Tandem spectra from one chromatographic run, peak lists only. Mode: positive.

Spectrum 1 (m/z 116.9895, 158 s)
55.055:3571
56.965:9999
58.066:5000
59.073:5722
70.065:1770
72.081:3374
82.014:3010
82.997:3659
87.092:4624
91.054:1874
92.000:2007
95.019:5434
97.008:4409
98.976:4763
100.025:3576
101.008:9618
108.959:4409
116.986:2634

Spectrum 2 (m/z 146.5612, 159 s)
56.965:1830
58.066:415
61.029:583
62.929:1505
64.927:746
98.975:9999
99.092:3271
116.986:3706
121.966:3469
123.965:1534
134.997:5815
138.992:641

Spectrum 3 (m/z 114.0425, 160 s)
55.055:751
55.934:556
56.965:6952
69.070:817
70.066:729
72.937:1846
79.054:688
87.091:3310
90.948:2189
92.000:644
97.008:1136
97.991:798
98.007:1832
98.975:9247
106.963:685
107.012:652
107.973:667
108.958:9999

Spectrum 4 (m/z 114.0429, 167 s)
56.965:5327
70.065:821
71.952:621
72.937:1693
74.931:641
74.976:525
79.054:657
87.092:2156
90.948:1907
91.001:500
91.016:624
97.009:797
97.992:661
98.008:1485
98.975:7143
107.013:1070
108.958:9999
110.996:760

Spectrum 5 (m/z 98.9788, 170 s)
56.965:9999
71.952:2416
79.018:522
87.004:722
88.023:1153
89.963:665
92.986:579
95.009:614
98.975:1171

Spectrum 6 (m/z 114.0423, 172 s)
55.935:583
56.965:6269
70.065:547
71.952:853
72.937:2634
74.931:514
79.055:577
87.092:3361
90.948:2651
91.001:623
92.999:507
97.008:1328
97.991:549
98.007:2129
98.975:7631
107.012:1066
108.959:9999
110.996:597

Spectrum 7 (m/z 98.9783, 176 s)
56.965:9999
71.952:2256
74.976:477
87.004:882
88.023:1122
92.986:760
95.009:892
96.009:570
98.975:1098

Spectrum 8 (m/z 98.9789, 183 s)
56.965:9999
71.952:1841
74.975:506
87.004:565
88.023:1009
92.986:825
95.009:1089
96.009:505
97.028:451
98.975:816

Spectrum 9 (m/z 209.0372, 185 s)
55.054:825
84.960:2920
98.975:785
107.085:741
120.981:879
121.101:774
125.961:815
134.996:848
138.992:4033
139.976:1234
149.061:808
153.007:1221
154.964:1399
158.978:1110
174.984:812
180.044:1503
184.970:2458
194.022:9999

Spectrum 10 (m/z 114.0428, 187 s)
56.965:5546
69.071:556
71.951:601
72.937:1882
74.931:1106
87.092:2773
90.947:1743
91.001:565
91.999:899
97.008:1221
98.007:1372
98.976:7035
99.006:618
106.964:560
107.012:872
108.959:9999
110.959:611
110.998:612

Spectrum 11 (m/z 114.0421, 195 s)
55.934:489
56.965:4204
69.071:456
70.065:496
71.952:549
72.937:2004
74.931:730
87.092:1821
88.023:522
90.948:1429
92.000:465
97.007:1520
98.008:1332
98.975:6816
107.014:628
108.958:9999
110.996:555

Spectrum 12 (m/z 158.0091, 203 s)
55.935:1861
56.966:866
74.931:850
88.076:1183
97.007:9867
98.975:1393
106.992:3005
108.958:1111
116.977:809
125.002:9999
125.961:707
126.969:696
131.118:9418
132.121:687
134.997:752
146.961:1055
153.007:2176
153.956:1104

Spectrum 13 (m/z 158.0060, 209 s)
55.935:1902
56.965:702
74.931:791
88.076:1174
97.008:9208
98.975:1036
106.992:3508
108.958:1171
116.976:1064
123.014:906
125.002:9999
125.961:868
131.118:8495
132.121:768
134.996:655
146.961:907
153.007:1852
153.956:1055

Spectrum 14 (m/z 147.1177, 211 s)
56.965:1776
58.065:926
62.930:3122
64.928:1405
86.060:734
97.008:1575
98.951:988
98.975:5571
99.092:9999
100.096:725
112.100:972
116.986:2829
121.966:7114
122.020:1754
123.964:3635
134.997:2744
138.992:801
145.134:757

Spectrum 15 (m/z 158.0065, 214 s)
55.935:1761
56.966:587
74.931:913
78.997:556
88.076:1096
97.008:9672
98.975:1074
106.992:3276
108.958:1186
116.977:1050
123.014:622
125.003:9999
125.961:776
126.969:715
131.118:7817
146.961:937
153.007:1203
153.956:920

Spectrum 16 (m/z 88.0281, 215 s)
61.029:9999

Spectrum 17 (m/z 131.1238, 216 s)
56.050:787
56.965:1610
61.029:5463
62.929:1187
70.065:1626
84.068:711
84.080:1391
88.076:4957
89.060:864
90.904:688
97.008:9999
98.974:884
99.004:695
113.108:763
121.966:993
122.020:1046
125.003:968
129.103:1203

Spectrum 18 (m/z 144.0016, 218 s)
56.965:1413
62.929:3430
64.927:772
84.960:2096
97.008:914
98.950:1082
98.975:558
99.092:4304
108.958:1461
112.099:519
120.024:804
120.982:638
121.966:9999
122.019:2001
123.964:2280
126.969:1116
131.962:655
138.991:2942

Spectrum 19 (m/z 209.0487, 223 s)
84.960:1660
87.044:453
95.085:473
138.992:1793
139.977:707
149.060:450
158.977:416
162.008:606
174.985:1075
184.970:735
194.021:9999
195.024:1130
209.045:5336

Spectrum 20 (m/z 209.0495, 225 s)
56.965:507
57.069:407
81.070:410
84.960:1189
87.045:413
120.982:508
138.992:1520
153.006:409
158.977:562
162.007:444
174.985:702
184.969:1611
194.021:9999
195.025:1452
203.938:489

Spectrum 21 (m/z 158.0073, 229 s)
55.935:1401
56.965:561
72.986:467
74.931:875
78.997:546
88.076:803
97.008:9091
106.992:3193
108.958:1095
116.976:1130
125.003:9999
125.961:734
126.969:606
131.118:5703
131.974:456
146.962:920
153.007:619
153.956:820

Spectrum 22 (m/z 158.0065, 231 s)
55.935:1793
56.965:655
74.931:1085
76.928:449
78.997:469
88.076:752
97.008:9384
106.992:3703
108.959:1070
116.976:1185
125.003:9999
125.962:1113
126.968:795
131.118:7543
132.122:461
146.961:1169
153.007:712
153.956:812

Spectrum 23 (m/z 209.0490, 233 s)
84.960:1151
138.991:940
139.976:401
149.024:435
162.006:470
174.986:473
184.969:1348
194.021:9999
195.024:1184

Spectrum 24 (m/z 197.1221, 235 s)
81.070:3769
91.054:9999
106.992:3784
107.086:4526
109.064:2610
123.014:3833
125.003:8124
128.951:3398
133.101:5107
135.117:2314
137.059:2837
146.962:8183
153.955:4101
155.070:4733
165.024:2267
174.984:3776
176.014:3391
179.107:5707

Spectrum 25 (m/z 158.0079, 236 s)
55.935:2206
56.965:679
74.931:691
78.997:648
88.075:629
97.008:9145
98.061:474
106.992:3320
108.959:1159
116.976:1060
125.003:9999
125.962:981
128.951:518
131.118:7392
132.122:556
146.963:786
153.007:603
153.956:890

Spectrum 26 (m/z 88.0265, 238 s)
56.965:693
61.029:9999

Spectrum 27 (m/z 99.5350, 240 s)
56.965:9999
71.952:931
74.976:688
79.018:1061
87.004:984
88.023:4116
92.986:790
95.009:1704
96.008:452
97.008:729
97.028:1091

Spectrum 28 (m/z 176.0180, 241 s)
56.965:917
61.029:9999
84.959:1384
89.060:2732
91.054:1693
97.008:872
97.991:638
106.992:702
115.055:655
117.070:2217
119.049:787
125.003:1406
138.993:1217
139.018:1006
143.052:619
149.013:636
152.023:723
167.023:900

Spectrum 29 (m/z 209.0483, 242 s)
84.960:847
138.991:938
174.986:535
184.970:940
194.021:9999
195.026:1072
209.045:5922

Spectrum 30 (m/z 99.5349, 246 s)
56.965:9999
71.952:661
74.975:455
79.018:1900
87.004:699
88.023:3567
95.009:1429
96.009:474
97.008:744
97.029:1537

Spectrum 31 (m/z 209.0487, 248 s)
84.960:761
138.992:1090
184.969:462
194.021:9999
195.025:1511

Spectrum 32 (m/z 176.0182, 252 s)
56.965:5727
61.029:9564
84.960:3115
89.060:2871
91.054:7651
106.992:3010
117.070:9999
119.049:3076
125.003:6962
133.025:3388
138.992:5454
139.018:2907
143.053:2917
149.013:3000
152.023:4687
160.021:4455
167.021:3798
169.950:3232

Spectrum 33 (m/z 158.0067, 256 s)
55.935:1899
56.965:538
74.931:1133
78.997:423
88.076:1022
97.008:9657
106.992:3608
108.958:1104
116.976:866
125.003:9999
125.961:807
126.969:560
128.951:473
131.118:6137
146.961:1009
153.956:835

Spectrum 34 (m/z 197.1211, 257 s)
81.070:4831
91.054:7699
106.992:4563
107.086:6264
109.065:2761
109.959:2597
125.002:9501
128.950:5761
133.101:4963
135.117:3923
146.961:9999
153.956:4653
155.071:2563
161.096:3235
174.985:4074
176.013:4277
176.973:3025
179.106:9574

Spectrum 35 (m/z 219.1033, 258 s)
56.965:3449
84.960:5600
95.085:3969
105.070:2780
136.922:3225
138.991:4958
147.116:3713
153.006:3078
154.932:3300
160.021:6313
167.024:5346
169.026:5717
172.943:3159
180.985:2854
190.954:9784
198.994:2798
208.963:6210
217.105:9999

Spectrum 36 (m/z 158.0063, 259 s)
55.934:1692
72.987:449
74.931:956
76.928:466
78.997:705
88.075:855
97.007:9618
106.992:3366
108.959:1071
116.977:1074
125.003:9999
125.961:843
126.969:550
128.951:492
131.118:6454
131.974:491
146.962:816
153.957:872

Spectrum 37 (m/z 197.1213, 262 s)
81.070:3039
91.054:6035
93.070:2854
106.992:3772
107.086:5624
125.003:9999
128.951:4919
133.101:7812
135.117:3950
137.059:2871
146.962:8505
153.955:5058
155.071:2981
161.096:3144
174.985:5512
176.972:2396
179.107:7968
197.118:2492

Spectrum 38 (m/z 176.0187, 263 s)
56.965:3796
91.054:8075
97.008:2763
106.992:1854
115.054:3122
117.070:9999
119.028:1966
119.049:1887
125.002:4582
133.025:1667
134.013:2052
138.991:3249
143.051:1861
149.013:1933
152.023:3886
160.021:3325
167.023:2138
169.026:3274

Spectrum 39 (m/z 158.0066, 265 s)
55.935:2062
56.965:580
74.931:886
78.997:554
88.076:1048
97.008:9252
106.992:4528
108.958:940
116.976:1033
125.003:9999
125.961:936
126.969:562
131.118:6493
131.974:480
132.122:474
146.961:1045
152.999:525
153.956:943

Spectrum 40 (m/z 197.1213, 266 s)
81.070:2450
91.054:5825
106.992:3962
107.085:7031
125.003:9091
128.951:3952
133.101:5703
135.117:3235
137.059:2235
146.961:8949
153.956:4043
155.071:3828
161.096:3149
174.985:3762
176.013:3188
176.972:2629
179.107:9999
197.118:2610

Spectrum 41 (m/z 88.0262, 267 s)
55.935:1831
56.965:5370
60.956:544
61.029:9999
71.952:577
72.937:2399
79.017:483
81.938:1907
88.023:946

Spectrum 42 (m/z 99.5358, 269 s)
56.965:9999
74.975:787
79.018:2090
86.004:856
87.005:1415
88.023:5537
90.947:503
92.985:569
95.009:2156
96.010:733
97.008:693
97.028:1623

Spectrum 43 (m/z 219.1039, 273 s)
56.965:2152
84.961:4323
105.069:2214
119.086:2220
120.982:2262
123.116:2469
136.922:3662
138.991:5556
146.962:2951
147.118:2634
154.933:2311
160.021:3601
169.026:3137
172.943:2462
190.953:9999
194.947:2290
208.965:5673
217.105:7841

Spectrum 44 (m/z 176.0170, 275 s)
56.965:3933
84.960:2812
91.054:4804
106.992:2210
115.055:2346
117.070:9999
119.050:3418
125.003:5771
133.025:2071
134.011:2514
138.991:2519
149.013:2795
150.015:2949
152.023:4145
160.020:4616
167.023:3881
169.026:5561
169.949:2203

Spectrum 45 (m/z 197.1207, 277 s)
81.070:3176
91.054:4919
93.070:1784
105.071:1864
106.992:3564
107.086:5454
109.065:2685
125.003:6801
128.951:3962
133.102:6132
135.117:4274
146.961:7436
153.956:2934
155.071:2942
161.096:3637
174.985:3205
179.106:9999
197.117:3086

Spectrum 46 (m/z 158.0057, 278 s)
55.935:1683
56.965:728
74.931:1008
78.997:480
88.076:897
90.947:514
97.007:9999
106.992:3286
108.958:1160
116.977:793
125.003:9911
125.961:976
126.969:599
131.118:6484
131.975:480
138.991:404
146.962:941
153.956:793

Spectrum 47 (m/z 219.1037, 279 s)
56.966:2062
84.959:4907
120.031:2413
138.992:4729
146.961:2453
147.116:2459
149.011:2189
154.933:2832
159.117:2029
160.020:5561
167.022:4065
169.027:4907
190.953:9999
194.945:2195
208.962:3852
217.105:7616
217.160:2075
219.100:5053

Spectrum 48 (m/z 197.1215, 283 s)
81.070:1993
91.054:4799
93.070:2423
105.070:1481
106.992:4143
107.086:5629
125.003:5556
128.951:3029
133.101:7104
135.117:3430
137.060:2055
146.961:6542
153.956:3425
155.070:2425
161.096:3803
174.984:2629
176.013:1927
179.107:9999

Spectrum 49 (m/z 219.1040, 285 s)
56.965:2131
69.070:2340
81.069:2759
84.960:4177
95.086:2507
107.085:2263
120.030:2256
136.921:3383
138.992:5244
147.117:2778
149.011:2898
160.020:4094
161.131:2417
167.023:3210
169.027:4135
190.953:9901
208.965:2785
217.105:9999

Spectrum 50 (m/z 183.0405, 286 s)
56.965:1573
84.960:3261
97.969:3247
108.958:3418
113.964:3103
120.980:1452
126.969:1908
131.974:6308
134.012:690
138.991:4809
141.959:965
143.997:1034
148.977:1484
159.970:2439
160.021:9999
162.007:1002
169.026:8402
180.018:1156

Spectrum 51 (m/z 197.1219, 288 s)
81.070:2602
91.054:3913
93.070:1684
105.070:1520
106.992:2793
107.086:6303
119.049:1612
125.003:7353
128.951:2075
133.101:6537
135.117:5444
146.962:6069
153.956:2932
155.071:2379
161.097:4580
174.984:2895
176.014:2042
179.107:9999

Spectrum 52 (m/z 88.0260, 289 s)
55.935:2664
56.965:9999
61.028:2446
71.929:1001
72.938:825
74.976:1246
79.018:899
81.937:2288
86.005:905
88.023:3028

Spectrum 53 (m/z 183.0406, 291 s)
56.965:1005
84.960:2442
97.969:3183
102.970:868
108.958:2627
113.964:2102
120.981:735
126.969:1570
131.974:5820
138.991:4223
141.959:1135
148.978:1409
159.970:2484
160.021:9999
162.008:760
169.026:8720
174.985:800
180.019:1011

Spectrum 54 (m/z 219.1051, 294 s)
56.965:3190
84.959:5712
109.101:2943
119.086:4568
136.921:3153
138.991:7626
159.115:2575
160.021:5887
167.024:3302
169.024:4130
172.943:5568
190.952:8294
198.995:2575
208.962:2899
209.044:3444
216.176:2996
217.103:9999
217.158:3215

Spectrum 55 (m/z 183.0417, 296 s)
56.965:1152
84.960:3498
97.969:3222
108.959:2627
113.964:1820
120.981:669
125.962:695
126.969:1571
131.974:4614
138.992:3254
141.959:737
143.997:716
148.977:1189
159.969:1510
160.021:9999
169.026:9945
174.984:737
180.017:1233

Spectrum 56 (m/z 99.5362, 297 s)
56.965:9999
72.937:405
74.975:711
79.018:2295
86.003:646
87.004:945
88.023:7104
92.985:434
95.009:2361
97.008:826
97.029:2431

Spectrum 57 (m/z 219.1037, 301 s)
56.965:2229
84.960:4224
95.087:2326
105.070:2187
120.030:2409
120.981:2810
136.922:2249
138.991:3378
146.962:3004
149.012:2133
160.021:5116
167.022:3183
169.026:4540
190.954:9999
208.964:2893
213.968:2319
216.176:2706
217.105:8748

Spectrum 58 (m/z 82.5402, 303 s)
56.965:9999
65.993:453
71.952:819
74.976:834
79.017:1507

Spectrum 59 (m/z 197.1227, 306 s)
81.070:1493
91.054:3466
93.070:2394
105.070:1857
106.992:2051
107.086:6005
125.002:3635
128.951:1272
133.101:6508
135.117:3957
146.962:3574
153.957:1870
155.071:1881
161.096:3960
174.985:1479
176.013:1400
179.107:9999
180.110:1725

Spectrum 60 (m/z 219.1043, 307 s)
84.960:3764
105.070:2593
133.101:3103
136.922:2810
138.992:5986
145.100:2412
147.116:2568
149.011:2810
154.933:2839
157.102:2561
160.020:7402
169.027:2486
172.944:2298
190.954:9999
208.963:3823
216.174:2915
217.104:9916
217.160:2832

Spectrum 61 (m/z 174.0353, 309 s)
56.965:2063
84.960:5649
90.903:1485
97.007:2986
122.019:5136
125.003:3359
131.930:1881
133.102:1479
138.991:4606
144.936:1831
148.019:2785
148.977:1642
149.940:2883
150.014:4931
152.024:2612
160.021:9999
167.951:2395
169.026:7255

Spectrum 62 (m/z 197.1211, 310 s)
91.054:2474
93.070:1891
105.070:1643
106.992:1560
107.086:4909
125.003:3061
128.951:992
133.101:6132
135.117:3471
146.962:2262
153.956:1025
155.070:1374
161.096:3442
174.985:1267
176.014:1138
179.107:9999
180.110:1242
197.117:3132

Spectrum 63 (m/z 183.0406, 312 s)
56.965:614
84.960:2157
90.949:450
97.969:1687
108.959:1496
113.964:1246
120.981:780
126.969:627
131.975:2583
138.992:2734
148.977:432
151.015:734
152.023:573
159.969:1551
160.021:9999
162.008:567
169.026:9120
180.017:966

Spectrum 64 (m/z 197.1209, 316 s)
81.070:1058
91.054:2385
93.070:2167
105.070:1955
106.992:1268
107.085:6049
109.065:995
125.003:2333
128.950:1167
133.101:7167
135.117:4067
146.961:1946
153.956:976
161.096:4421
174.984:1222
176.014:983
179.106:9999
180.110:1472

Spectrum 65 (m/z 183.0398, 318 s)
56.965:601
84.960:2494
97.969:1576
97.991:442
108.958:1252
113.964:1020
120.981:681
126.968:688
131.975:2276
138.992:2320
141.959:576
151.016:606
152.024:456
159.969:958
160.021:9999
162.007:746
169.026:8954
180.017:791

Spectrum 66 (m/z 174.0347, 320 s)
56.965:2303
84.960:2610
90.903:2228
95.085:1589
97.007:4182
120.980:1633
122.019:5200
125.003:2489
133.025:1592
138.992:4875
144.935:3029
148.018:3183
149.940:2368
150.014:4235
152.023:3635
160.020:9999
167.951:3047
169.026:7787

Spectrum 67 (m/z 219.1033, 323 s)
84.960:3742
119.085:1954
120.981:2807
138.991:4340
145.101:1998
146.961:3036
147.117:2239
154.933:2368
159.117:2269
160.021:3468
167.023:3413
190.953:5460
194.983:2029
208.964:4081
209.044:3334
216.173:3987
217.104:9999
217.158:4600

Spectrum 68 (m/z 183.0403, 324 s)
56.965:707
84.960:2496
97.969:1808
97.991:438
108.958:1288
113.964:962
120.981:877
126.969:606
131.974:2313
138.991:2209
141.959:538
148.977:438
151.015:437
159.969:804
160.020:9999
162.008:658
169.026:8427
180.017:750

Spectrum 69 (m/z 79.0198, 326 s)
46.996:1009
56.965:9999
61.011:489
62.991:806
63.998:5888
65.993:417
67.510:1365
74.974:466
76.515:4628
79.019:2568

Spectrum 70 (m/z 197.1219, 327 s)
81.070:1044
91.054:2362
93.070:1726
95.048:767
105.070:1575
106.992:1147
107.086:5786
109.065:802
125.003:2070
128.951:925
133.101:7387
134.104:1186
135.117:4106
137.060:860
146.962:1387
161.096:4516
179.107:9999
180.110:1474

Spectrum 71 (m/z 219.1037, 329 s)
84.960:6574
95.085:4235
109.101:4179
133.102:3931
138.992:9000
157.104:4473
160.021:6048
167.023:4344
169.025:6739
172.943:3528
190.953:8068
194.983:4043
208.964:6070
209.046:3786
216.175:6592
217.105:9999
217.159:8028
217.178:4143

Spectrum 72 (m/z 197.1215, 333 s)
81.070:685
91.054:1792
93.070:1938
105.070:1511
106.992:749
107.086:4760
109.101:678
119.086:821
125.002:1526
133.101:6762
134.105:722
135.117:3689
137.060:756
146.961:857
151.112:828
161.096:3637
179.107:9999
180.111:1503

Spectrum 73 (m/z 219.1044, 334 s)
56.965:3960
84.960:4264
95.086:3061
138.992:5840
145.102:2403
149.012:2534
153.008:2440
157.101:3011
160.020:3288
167.024:3025
169.026:4930
190.953:6637
208.964:4214
209.045:3230
216.174:4112
217.104:9999
217.159:5583
217.179:2736

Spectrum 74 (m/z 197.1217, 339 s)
81.070:620
91.054:1680
93.070:1805
95.049:654
105.070:1313
107.086:5488
108.089:648
121.065:651
125.003:1139
133.101:6445
134.105:696
135.117:4047
137.059:601
146.962:688
151.111:594
161.096:3469
179.107:9999
180.110:1261

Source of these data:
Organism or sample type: Psiadia dentata
Material: leaves
Method: MS/MS collision energy 20 eV, positive mode
Dataset: LC-MS/MS analysis of Psiadia dentata from Reunion Island
